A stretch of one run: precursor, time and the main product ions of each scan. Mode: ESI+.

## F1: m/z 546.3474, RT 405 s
ProductMz: 104.1070 105.1103 184.0738 185.0774 186.0782 527.3338 528.3364 546.3465
abundance: 0.402 0.114 1.000 0.304 0.162 0.057 0.072 0.120

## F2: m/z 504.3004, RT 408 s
ProductMz: 361.3213 362.3585 363.3315 443.3963 444.2968 445.3051 485.4035 486.4075 487.3786
abundance: 0.270 0.442 1.000 0.063 0.334 0.119 0.139 0.328 0.128

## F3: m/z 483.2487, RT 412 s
ProductMz: 104.1071 146.9823 184.0739 185.0774 337.2749 464.3148 483.2498
abundance: 0.397 0.206 1.000 0.046 0.108 0.113 0.899

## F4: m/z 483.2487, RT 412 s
ProductMz: 104.0555 146.9583 184.0253 359.2785 464.3227 465.3023
abundance: 0.134 0.049 0.379 0.049 1.000 0.383

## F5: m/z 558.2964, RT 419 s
ProductMz: 283.1993 371.2530 372.1607 497.1321 499.1933 502.2407 506.8564 521.5193 523.3443 539.4832 540.4648 541.3748
abundance: 0.041 0.061 0.092 0.055 1.000 0.055 0.042 0.045 0.040 0.104 0.193 0.166

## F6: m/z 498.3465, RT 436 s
ProductMz: 184.0850 185.0799 186.0723 479.3820 480.3704
abundance: 1.000 0.398 0.163 0.900 0.751

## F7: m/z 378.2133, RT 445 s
ProductMz: 97.0783 99.0271 101.1000 109.1393 111.0766 113.1229 115.0603 123.0639 141.1678 157.0952 159.0851 195.1640 248.2133 262.2642 318.2210 321.2321 322.3282 332.3789 343.2602 359.2310 360.2828 361.1760
abundance: 0.274 0.409 0.178 0.106 0.185 0.150 0.222 0.162 0.151 0.324 0.149 0.175 0.199 0.098 0.219 0.107 0.163 0.093 0.216 0.299 1.000 0.715

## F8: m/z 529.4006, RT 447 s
ProductMz: 184.0733 185.0587 511.4878 512.4437
abundance: 1.000 0.180 0.464 0.722

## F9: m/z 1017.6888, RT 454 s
ProductMz: 104.1071 184.0737 478.3304 496.3412 522.3569
abundance: 0.156 1.000 0.049 0.275 0.062

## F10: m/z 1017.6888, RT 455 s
ProductMz: 478.3580 496.3738 504.3778 510.3738 522.3599 536.3803 625.4861 679.4227
abundance: 0.169 1.000 0.116 0.083 0.981 0.068 0.422 0.069

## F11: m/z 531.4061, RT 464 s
ProductMz: 184.0748 185.0864 390.3105 511.6212 512.4647 513.4305
abundance: 0.334 0.104 0.048 0.050 1.000 0.768

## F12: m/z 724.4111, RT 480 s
ProductMz: 405.3071 538.2502 551.0357 581.5115 593.4741 594.4631 603.3350 617.9827 622.5689 624.3071 636.3991 663.4237 664.4682 665.4623 666.4279 674.7991 688.3478 689.5084 692.5146 705.5392 706.5081 707.5756
abundance: 0.175 0.185 0.165 0.196 0.170 0.295 0.297 0.219 0.183 0.165 0.200 0.414 0.655 0.506 0.272 0.392 0.243 0.508 0.322 0.355 0.957 1.000

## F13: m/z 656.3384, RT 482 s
ProductMz: 638.5981 639.3698
abundance: 0.110 1.000

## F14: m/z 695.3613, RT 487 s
ProductMz: 123.0420 184.0738 185.0762 311.2928
abundance: 0.069 1.000 0.062 0.051

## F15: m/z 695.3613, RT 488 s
ProductMz: 184.0207 307.2525 309.2187 363.1115 379.2730 451.2547 465.2919 507.1975 521.3444 565.3896 581.4329 607.3629 621.2760 634.6288 635.4308 637.3140 651.3876 663.5709 676.6768 677.4448 678.5051 686.5437
abundance: 0.644 0.230 0.164 0.151 0.164 0.246 0.199 0.381 0.150 0.310 0.157 0.256 0.230 0.154 0.473 0.308 0.185 0.156 0.212 1.000 0.382 0.171

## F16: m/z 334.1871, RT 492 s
ProductMz: 99.1332 101.0829 109.0066 111.0687 113.0778 115.0678 123.0641 131.0893 149.0237 155.1560 157.0639 167.0951 169.0805 171.1352 212.2304 215.1743 257.1434 271.1149 299.2404 302.2697 316.2465 317.1129
abundance: 0.243 0.209 0.167 0.092 0.188 0.215 0.152 0.090 0.133 0.110 0.220 0.075 0.268 0.186 0.080 0.190 0.108 0.072 0.251 0.105 0.681 1.000

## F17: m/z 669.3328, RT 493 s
ProductMz: 181.0266 245.0945 283.1105 313.1210 369.1837 557.2086 613.2712 669.3335
abundance: 0.166 0.075 0.116 0.289 1.000 0.553 0.979 0.458

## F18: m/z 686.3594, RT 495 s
ProductMz: 386.2354 431.1168 651.5440 668.7211 669.4341
abundance: 0.058 0.042 0.066 0.131 1.000

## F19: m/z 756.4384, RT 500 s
ProductMz: 626.5046 635.3481 669.3681 696.3687 697.4176 698.4412 713.4453 721.3904 737.5322 738.5214 739.5823 747.4354
abundance: 0.043 0.054 1.000 0.055 0.067 0.051 0.041 0.054 0.046 0.146 0.121 0.196

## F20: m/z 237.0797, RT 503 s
ProductMz: 104.1434 109.0885 113.0683 123.0748 137.1431 161.1223 163.1344 175.1437 177.1141 179.0814 191.0732 195.1835 201.0738 209.1534 218.1266 219.1254
abundance: 0.135 0.079 0.041 0.103 0.054 0.043 0.054 0.063 0.207 0.203 0.129 0.108 0.090 0.062 0.054 1.000

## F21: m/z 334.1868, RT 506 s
ProductMz: 97.1212 99.1376 101.0888 109.1285 113.1107 115.0902 123.1587 149.0507 155.1321 157.0851 167.1395 169.1830 171.1120 183.1400 207.1611 215.1672 247.1967 271.1163 274.2071 299.0097 316.1721 317.2138
abundance: 0.235 0.100 0.194 0.161 0.138 0.160 0.092 0.151 0.097 0.168 0.123 0.224 0.266 0.086 0.081 0.135 0.070 0.131 0.094 0.308 0.636 1.000

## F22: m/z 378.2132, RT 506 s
ProductMz: 97.0648 99.0442 319.1950 320.2002 337.2057
abundance: 0.046 0.075 1.000 0.046 0.066

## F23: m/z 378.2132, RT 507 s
ProductMz: 97.0330 99.0517 101.1053 113.1214 115.1431 141.0373 157.1164 195.1059 318.1985 319.1980 343.3061 359.3586 360.2060 361.2616
abundance: 0.056 0.095 0.047 0.054 0.072 0.056 0.063 0.054 0.050 1.000 0.041 0.044 0.149 0.153

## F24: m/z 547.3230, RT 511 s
ProductMz: 415.3071 417.2946 433.3742 459.3064 487.2770 488.3446 511.4777 515.3595 528.5943 529.4821 530.3839
abundance: 0.096 0.065 0.325 0.049 0.174 0.045 0.085 0.042 0.167 1.000 0.159

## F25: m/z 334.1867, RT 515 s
ProductMz: 97.1340 99.1269 109.1322 111.1443 123.1459 124.9365 127.1703 139.1392 157.0319 167.1413 169.1595 171.1294 187.1865 204.2294 215.0852 246.2377 257.0535 271.2375 274.1762 299.1824 316.2631 317.1898
abundance: 0.215 0.156 0.101 0.114 0.113 0.079 0.071 0.057 0.156 0.060 0.250 0.222 0.063 0.086 0.111 0.084 0.076 0.067 0.092 0.134 0.470 1.000

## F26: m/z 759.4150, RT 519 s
ProductMz: 123.0422 133.0867 184.0739 195.1001 221.0858 241.0646 245.0945 281.0516 282.0534 283.2640 284.2674 299.0629 300.0614 341.0177 355.0726 401.2097 415.0408 661.4417 701.3591
abundance: 0.068 0.087 0.426 0.081 0.048 0.053 0.102 0.082 0.049 0.409 0.201 0.067 0.061 0.049 0.040 1.000 0.043 0.058 0.503

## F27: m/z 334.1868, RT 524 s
ProductMz: 97.0380 109.1246 111.1414 113.0551 115.0749 123.1575 127.0715 131.0447 149.1315 155.1754 157.2054 167.1116 169.1084 171.0531 201.0620 203.9768 257.1599 274.2694 276.1688 299.1209 316.2328 317.2018
abundance: 0.211 0.096 0.062 0.188 0.245 0.105 0.062 0.057 0.126 0.080 0.152 0.159 0.251 0.263 0.053 0.072 0.066 0.112 0.050 0.225 0.514 1.000

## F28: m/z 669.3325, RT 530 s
ProductMz: 181.0265 245.0944 283.1102 313.1208 369.1834 501.1450 557.2081 613.2707 669.3327
abundance: 0.172 0.076 0.123 0.310 1.000 0.042 0.564 0.962 0.410

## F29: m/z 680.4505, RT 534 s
ProductMz: 183.9977 648.5034 662.3346 663.4057
abundance: 1.000 0.045 0.092 0.140

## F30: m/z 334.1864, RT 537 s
ProductMz: 101.0788 109.0783 115.1525 125.1342 131.0278 137.1541 149.1089 153.1860 157.1745 167.1843 169.0692 171.1707 177.2002 187.1469 204.1938 215.1098 257.2847 274.2452 275.1597 299.2082 316.3123 317.2333
abundance: 0.256 0.171 0.208 0.085 0.070 0.064 0.253 0.104 0.225 0.158 0.355 0.188 0.065 0.091 0.064 0.294 0.098 0.120 0.072 0.173 0.615 1.000

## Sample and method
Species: Homo sapiens
MS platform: LTQ Velos ETD
Method: LC-MS/MS lipidomics positive mode
Material: blood plasma
Clinical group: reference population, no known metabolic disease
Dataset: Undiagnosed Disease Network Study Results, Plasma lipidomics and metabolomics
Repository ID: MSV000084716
